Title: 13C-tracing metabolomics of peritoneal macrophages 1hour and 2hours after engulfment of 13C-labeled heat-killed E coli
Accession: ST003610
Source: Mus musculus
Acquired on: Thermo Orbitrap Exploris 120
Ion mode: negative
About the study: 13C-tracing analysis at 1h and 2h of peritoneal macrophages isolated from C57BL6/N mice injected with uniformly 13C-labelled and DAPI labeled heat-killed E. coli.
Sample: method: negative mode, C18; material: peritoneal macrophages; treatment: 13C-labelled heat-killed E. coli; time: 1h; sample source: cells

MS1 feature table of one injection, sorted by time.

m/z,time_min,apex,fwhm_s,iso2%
751.547,2.07,1.6e5,5,-
393.223,2.07,1.4e5,4,-
784.903,2.07,1.0e5,2,-
468.234,2.07,9.9e4,4,-
817.535,2.07,9.5e4,4,-
443.232,2.07,9.3e4,2,-
838.597,2.07,8.8e4,4,-
747.566,2.08,6.8e5,16,-
371.244,2.08,2.9e5,2,-
959.019,2.08,2.7e5,6,-
830.592,2.08,2.3e5,2,-
479.295,2.08,1.9e5,1,-
448.167,2.08,1.5e5,7,-
507.191,2.08,1.2e5,5,-
185.118,2.08,1.1e5,2,-
128.010,2.08,1.1e5,2,-
311.117,2.08,7.9e5,11,-
792.576,2.08,4.9e5,15,-
378.301,2.08,1.6e5,9,-
251.060,2.08,1.4e5,2,-
780.918,2.08,1.3e5,4,-
819.495,2.08,1.2e5,6,-
781.921,2.08,1.1e5,2,-
765.913,2.09,7.1e5,6,-
818.592,2.09,5.2e5,14,-
375.277,2.09,4.2e5,8,-
844.607,2.09,3.9e5,5,-
866.591,2.09,2.8e5,21,-
299.223,2.09,2.4e5,4,-
207.139,2.09,2.1e5,3,-
787.926,2.09,2.0e5,7,-
445.200,2.09,1.7e5,2,-
748.528,2.09,2.1e5,6,-
958.517,2.09,2.0e5,8,-
813.472,2.09,1.2e5,4,-
501.220,2.09,1.0e5,2,-
239.094,2.09,1.0e5,5,-
871.691,2.10,2.9e5,11,-
455.276,2.10,1.8e5,6,-
447.171,2.10,1.7e5,6,-
355.107,2.10,1.7e5,9,-
373.278,2.10,1.5e5,8,-
383.257,2.10,1.4e5,4,-
390.293,2.10,1.3e5,3,-
225.111,2.10,1.3e5,1,-
503.108,2.10,1.3e5,2,-
768.549,2.10,1.2e5,3,-
587.239,2.10,1.2e5,5,-
850.560,2.10,9.3e4,3,-
443.196,2.10,7.6e5,12,-
571.328,2.10,6.2e5,1,-
366.168,2.10,6.0e5,14,-
631.516,2.10,4.2e5,2,-
422.150,2.10,3.4e5,6,-
565.396,2.10,2.8e5,2,-
403.252,2.10,2.8e5,16,-
852.612,2.10,2.3e5,4,-
359.120,2.10,1.7e5,5,-
513.238,2.10,1.4e5,7,-
784.513,2.10,1.4e5,4,-
248.080,2.10,1.3e5,1,-
435.278,2.10,1.3e5,8,-
788.428,2.10,2.1e5,6,-
227.202,2.10,1.5e5,15,-
147.959,2.10,9.4e4,85,-
169.123,2.11,3.9e5,4,-
585.492,2.11,3.7e5,2,-
782.498,2.11,3.3e5,16,-
489.147,2.11,2.5e5,2,-
93.824,2.11,2.3e5,5,-
481.115,2.11,2.3e5,11,-
966.515,2.11,2.2e5,2,-
358.122,2.11,2.1e5,2,-
134.897,2.11,1.9e5,3,-
367.269,2.11,1.9e5,2,-
561.401,2.11,1.8e5,2,-
744.556,2.11,1.6e5,3,-
783.901,2.11,1.4e5,4,-
299.045,2.11,1.3e5,2,-
221.067,2.11,1.3e5,3,-
115.076,2.11,1.2e5,3,-
522.222,2.11,1.2e5,2,-
121.016,2.11,1.1e5,12,-
472.258,2.11,9.7e4,2,-
112.015,2.11,9.1e4,5,-
378.294,2.11,6.7e5,18,-
136.893,2.11,2.3e5,4,-
167.144,2.11,2.2e5,2,-
311.223,2.11,2.2e5,6,-
868.606,2.11,2.2e5,4,-
421.263,2.11,2.1e5,9,-
429.333,2.11,2.0e5,3,-
395.239,2.11,2.0e5,4,-
445.248,2.11,1.9e5,5,-
313.114,2.11,1.8e5,3,-
790.557,2.11,1.6e5,7,-
219.088,2.11,1.3e5,5,-
343.231,2.11,1.3e5,4,-
700.529,2.11,1.2e5,10,-
716.524,2.11,1.1e5,2,-
